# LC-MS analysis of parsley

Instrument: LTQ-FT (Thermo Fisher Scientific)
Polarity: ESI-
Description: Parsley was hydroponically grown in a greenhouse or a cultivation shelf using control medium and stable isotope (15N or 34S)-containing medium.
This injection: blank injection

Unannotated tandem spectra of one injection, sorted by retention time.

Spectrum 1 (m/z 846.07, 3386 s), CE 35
828.83 : 10, 826.82 : 55, 822.67 : 42, 818.68 : 27, 814.32 : 27, 785.08 : 100, 777.72 : 31, 750.18 : 28

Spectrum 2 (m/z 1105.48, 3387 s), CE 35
1088.69 : 36, 1087.15 : 36, 1014.90 : 59, 972.63 : 74, 909.84 : 100

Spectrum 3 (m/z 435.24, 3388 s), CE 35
418.01 : 22, 417.03 : 100, 415.11 : 6, 411.63 : 17, 400.15 : 30, 391.03 : 37, 389.46 : 28, 388.82 : 87, 372.35 : 7, 371.10 : 3, 369.35 : 3, 367.91 : 18, 353.28 : 2, 348.35 : 4, 344.27 : 6, 339.10 : 36, 335.57 : 6, 334.14 : 5, 331.32 : 4, 329.05 : 11, 305.01 : 10, 303.22 : 4, 295.46 : 14, 288.97 : 10, 282.75 : 10, 243.13 : 9, 235.17 : 4, 229.11 : 7, 219.16 : 3, 171.12 : 3, 161.13 : 3

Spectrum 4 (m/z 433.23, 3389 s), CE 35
429.40 : 4, 415.07 : 36, 404.07 : 3, 403.08 : 4, 398.24 : 11, 397.39 : 10, 395.57 : 9, 393.01 : 7, 389.26 : 5, 387.00 : 100, 375.34 : 16, 373.83 : 12, 370.21 : 12, 369.36 : 24, 365.06 : 5, 361.08 : 6, 351.10 : 27, 347.19 : 3, 343.17 : 2, 341.17 : 20, 337.06 : 30, 335.29 : 19, 329.07 : 5, 298.19 : 7, 292.35 : 3, 291.09 : 1, 269.47 : 5, 241.15 : 2, 198.92 : 4, 138.97 : 10, 132.99 : 3

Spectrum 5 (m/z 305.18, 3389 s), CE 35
305.36 : 1, 287.25 : 100, 276.85 : 2, 271.17 : 6, 269.29 : 9, 263.42 : 3, 262.79 : 4, 261.72 : 1, 260.77 : 4, 259.10 : 2, 253.05 : 1, 251.03 : 3, 249.24 : 2, 247.11 : 2, 243.14 : 11, 227.11 : 16, 208.88 : 4, 177.18 : 1, 175.10 : 4, 167.08 : 2

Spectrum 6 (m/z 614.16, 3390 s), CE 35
604.88 : 3, 595.90 : 100, 578.60 : 14, 577.19 : 13, 570.15 : 16, 568.29 : 53, 552.08 : 7, 549.12 : 21, 546.32 : 12, 542.91 : 6, 541.84 : 6, 532.36 : 25, 521.14 : 8, 517.21 : 11, 508.24 : 36, 503.95 : 3, 495.54 : 4, 489.35 : 12, 487.31 : 10, 450.93 : 17, 441.25 : 5, 379.55 : 2, 378.61 : 18

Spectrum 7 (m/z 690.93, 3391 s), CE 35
691.24 : 30, 674.77 : 23, 673.52 : 30, 672.33 : 28, 671.06 : 20, 657.62 : 30, 655.07 : 8, 654.15 : 20, 645.29 : 23, 644.37 : 100, 633.95 : 12, 623.30 : 9, 622.29 : 46, 617.79 : 9, 612.97 : 20, 607.28 : 30, 595.57 : 7, 587.22 : 56, 568.48 : 9, 505.19 : 17, 504.02 : 27, 452.45 : 16, 411.31 : 19, 406.32 : 14, 394.93 : 18

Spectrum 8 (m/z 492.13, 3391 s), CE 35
473.98 : 30, 469.90 : 7, 463.30 : 5, 462.35 : 1, 456.27 : 96, 455.66 : 61, 454.21 : 64, 449.45 : 3, 447.33 : 4, 446.37 : 19, 445.48 : 100, 433.63 : 4, 431.51 : 2, 430.10 : 4, 429.15 : 1, 423.67 : 4, 408.12 : 4, 407.07 : 12, 400.25 : 1, 366.90 : 1, 330.32 : 5, 277.14 : 4, 203.13 : 3, 201.97 : 2, 165.26 : 3

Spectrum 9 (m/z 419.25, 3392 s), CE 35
411.02 : 3, 404.28 : 4, 402.90 : 1, 401.06 : 14, 399.32 : 1, 391.52 : 2, 384.18 : 15, 382.26 : 2, 376.89 : 3, 375.54 : 16, 374.13 : 2, 373.29 : 100, 372.54 : 18, 363.96 : 4, 357.69 : 4, 356.00 : 3, 355.32 : 54, 352.03 : 1, 345.10 : 2, 340.98 : 1, 335.13 : 2, 326.99 : 1, 319.07 : 2, 317.06 : 8, 305.11 : 6, 303.19 : 10, 286.97 : 6, 282.90 : 5, 279.43 : 4, 263.24 : 3, 259.42 : 2, 255.22 : 2, 235.32 : 1, 193.05 : 2, 169.17 : 2, 155.47 : 3

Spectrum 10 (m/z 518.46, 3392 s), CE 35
501.15 : 7, 500.05 : 7, 499.00 : 11, 498.31 : 4, 483.84 : 7, 482.26 : 100, 480.16 : 13, 478.01 : 3, 476.41 : 6, 475.29 : 14, 474.34 : 24, 472.17 : 53, 459.92 : 3, 456.41 : 17, 455.33 : 27, 450.84 : 11, 449.97 : 3, 446.29 : 24, 425.31 : 9, 423.28 : 7, 422.27 : 23, 399.82 : 2, 358.96 : 3, 350.58 : 6

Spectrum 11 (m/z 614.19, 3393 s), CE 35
613.79 : 35, 599.93 : 5, 597.03 : 40, 596.39 : 25, 585.97 : 8, 577.92 : 45, 575.97 : 10, 570.09 : 13, 567.90 : 100, 551.01 : 8, 549.96 : 3, 546.75 : 9, 540.98 : 18, 531.05 : 20, 518.93 : 20, 509.49 : 22, 488.78 : 8, 486.26 : 6, 410.25 : 10, 392.22 : 21, 213.09 : 5

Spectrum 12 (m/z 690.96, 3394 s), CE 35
691.10 : 35, 682.31 : 21, 681.65 : 7, 673.45 : 22, 672.34 : 100, 670.82 : 8, 657.88 : 4, 654.51 : 3, 650.20 : 17, 646.60 : 6, 645.16 : 21, 644.51 : 31, 642.21 : 7, 624.86 : 5, 623.26 : 16, 607.53 : 35, 604.90 : 33, 600.89 : 10, 587.31 : 3, 519.64 : 11, 442.49 : 5, 427.31 : 2, 339.20 : 3, 330.09 : 6

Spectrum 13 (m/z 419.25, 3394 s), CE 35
411.07 : 3, 409.99 : 1, 401.59 : 4, 400.89 : 26, 396.65 : 2, 396.04 : 8, 385.54 : 6, 384.01 : 5, 382.96 : 2, 380.91 : 3, 376.17 : 13, 375.05 : 8, 373.34 : 100, 372.59 : 11, 371.12 : 8, 357.76 : 7, 355.20 : 43, 351.92 : 4, 348.12 : 4, 347.33 : 5, 345.54 : 2, 344.89 : 4, 340.78 : 3, 337.08 : 5, 329.46 : 7, 277.15 : 7, 273.11 : 2, 196.96 : 1, 148.74 : 1

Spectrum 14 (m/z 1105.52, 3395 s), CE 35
1105.31 : 22, 1086.36 : 100, 484.43 : 32

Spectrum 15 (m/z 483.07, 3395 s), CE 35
482.93 : 3, 465.91 : 4, 465.17 : 45, 464.30 : 22, 460.37 : 5, 455.53 : 10, 447.23 : 48, 446.30 : 18, 441.50 : 10, 439.07 : 34, 438.04 : 7, 437.12 : 100, 429.70 : 8, 423.71 : 20, 422.48 : 4, 414.75 : 16, 412.35 : 16, 405.12 : 11, 397.04 : 7, 393.15 : 4, 357.23 : 3, 355.32 : 4, 339.07 : 20, 337.03 : 10, 285.16 : 6, 255.22 : 15, 201.89 : 13

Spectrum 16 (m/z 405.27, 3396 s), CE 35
387.29 : 6, 385.41 : 2, 370.14 : 6, 361.30 : 4, 359.20 : 100, 343.29 : 2, 341.95 : 1, 341.33 : 25, 337.07 : 2, 331.02 : 4, 313.29 : 3, 293.39 : 1, 278.97 : 2, 275.54 : 3, 273.29 : 1, 207.08 : 1

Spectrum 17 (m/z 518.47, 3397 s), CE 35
507.50 : 29, 503.76 : 11, 500.83 : 14, 499.69 : 12, 490.81 : 6, 482.22 : 100, 475.24 : 12, 474.63 : 10, 471.95 : 5, 455.38 : 70, 449.86 : 24, 446.16 : 18, 444.54 : 7, 435.95 : 14, 433.91 : 8, 432.82 : 6, 430.53 : 5, 429.10 : 8, 428.11 : 3, 422.30 : 14, 416.29 : 6, 400.93 : 12, 384.39 : 5, 378.25 : 18, 314.30 : 5, 306.99 : 4, 248.20 : 5, 205.97 : 4

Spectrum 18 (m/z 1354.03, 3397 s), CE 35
1328.04 : 100, 1318.22 : 69

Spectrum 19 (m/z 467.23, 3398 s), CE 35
450.92 : 22, 450.22 : 71, 449.08 : 87, 446.33 : 33, 439.76 : 52, 439.11 : 5, 431.48 : 25, 429.19 : 10, 423.94 : 10, 423.16 : 15, 421.15 : 100, 420.19 : 15, 409.07 : 39, 407.78 : 60, 405.21 : 19, 404.42 : 6, 398.98 : 24, 393.39 : 14, 391.39 : 6, 378.84 : 56, 375.97 : 13, 359.17 : 15, 330.93 : 19, 329.16 : 13, 320.96 : 22, 211.03 : 7, 189.04 : 17

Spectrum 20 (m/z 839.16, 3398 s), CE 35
838.88 : 100, 822.56 : 21, 810.55 : 64, 795.89 : 12, 789.90 : 64, 783.26 : 45, 779.21 : 61, 726.98 : 12, 697.08 : 96, 634.44 : 25, 422.96 : 15

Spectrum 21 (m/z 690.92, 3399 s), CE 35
681.79 : 32, 680.71 : 6, 679.86 : 16, 673.06 : 69, 667.58 : 60, 662.70 : 49, 654.22 : 25, 648.35 : 10, 644.98 : 8, 644.34 : 36, 614.70 : 100, 607.27 : 27, 598.80 : 18, 594.25 : 54, 589.67 : 10, 570.11 : 33, 551.26 : 16, 505.88 : 12, 458.29 : 7, 266.38 : 5

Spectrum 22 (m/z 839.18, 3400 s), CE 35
839.08 : 7, 828.91 : 100, 818.04 : 14, 816.47 : 21, 805.65 : 22, 802.90 : 21, 793.99 : 17, 792.76 : 21, 775.95 : 31, 770.92 : 17, 647.94 : 24, 618.96 : 20

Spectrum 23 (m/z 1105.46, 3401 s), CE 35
1096.98 : 44, 1091.05 : 57, 1086.00 : 93, 1082.79 : 100, 1066.21 : 68, 1052.01 : 64, 1033.75 : 25

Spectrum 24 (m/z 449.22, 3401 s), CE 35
438.76 : 14, 432.18 : 9, 431.14 : 100, 426.34 : 12, 414.05 : 33, 413.00 : 23, 405.11 : 5, 403.93 : 19, 403.20 : 31, 389.30 : 34, 388.01 : 3, 387.00 : 10, 385.41 : 53, 381.24 : 2, 377.49 : 4, 373.44 : 8, 363.77 : 4, 357.98 : 6, 357.19 : 7, 353.20 : 2, 349.16 : 16, 345.43 : 3, 313.08 : 8, 303.04 : 8, 287.17 : 4, 280.34 : 4, 251.79 : 9, 137.00 : 4

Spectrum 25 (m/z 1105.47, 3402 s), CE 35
1085.71 : 100, 1020.96 : 12

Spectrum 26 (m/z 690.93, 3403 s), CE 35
690.85 : 21, 681.43 : 24, 674.01 : 13, 672.85 : 33, 669.95 : 8, 664.78 : 27, 647.87 : 5, 647.10 : 9, 645.12 : 100, 644.37 : 35, 626.38 : 44, 623.54 : 24, 615.11 : 16, 607.07 : 15, 600.57 : 78, 518.86 : 8, 458.46 : 24, 353.28 : 17, 320.96 : 14

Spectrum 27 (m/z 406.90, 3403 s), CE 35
389.80 : 5, 389.08 : 55, 386.07 : 1, 379.12 : 3, 371.27 : 14, 370.04 : 15, 369.19 : 2, 368.28 : 9, 363.18 : 3, 361.94 : 5, 361.27 : 16, 360.20 : 29, 347.78 : 1, 345.03 : 2, 343.25 : 8, 342.47 : 1, 339.06 : 4, 318.91 : 3, 315.22 : 3, 311.01 : 100, 292.98 : 20, 276.34 : 2, 273.05 : 2, 248.47 : 1, 174.97 : 2, 166.69 : 1

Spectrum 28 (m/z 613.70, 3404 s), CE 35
599.46 : 20, 596.87 : 34, 595.86 : 51, 593.63 : 13, 590.92 : 100, 577.36 : 36, 570.47 : 27, 568.16 : 7, 556.16 : 8, 554.84 : 10, 551.70 : 52, 545.12 : 8, 531.24 : 8, 528.34 : 48, 524.82 : 17, 522.16 : 41, 516.05 : 74, 479.85 : 23, 439.79 : 5, 415.29 : 10, 359.36 : 9, 345.32 : 24

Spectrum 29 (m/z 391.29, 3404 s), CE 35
375.78 : 7, 375.11 : 4, 374.08 : 7, 373.19 : 57, 371.00 : 1, 363.26 : 3, 356.17 : 14, 355.11 : 12, 353.40 : 8, 349.20 : 5, 348.31 : 3, 347.25 : 15, 346.14 : 8, 345.22 : 100, 343.57 : 4, 341.31 : 4, 333.03 : 3, 332.36 : 1, 329.25 : 2, 328.04 : 5, 327.31 : 38, 323.75 : 12, 313.55 : 3, 312.38 : 4, 309.43 : 5, 306.50 : 12, 293.55 : 3, 291.39 : 6, 287.61 : 3, 281.43 : 2, 269.18 : 6, 227.32 : 3, 191.15 : 2, 138.75 : 3, 137.23 : 5

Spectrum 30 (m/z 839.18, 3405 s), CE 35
829.83 : 77, 820.45 : 100, 777.53 : 44, 753.60 : 47, 743.58 : 87, 731.36 : 95, 689.13 : 67, 617.16 : 64, 535.93 : 86
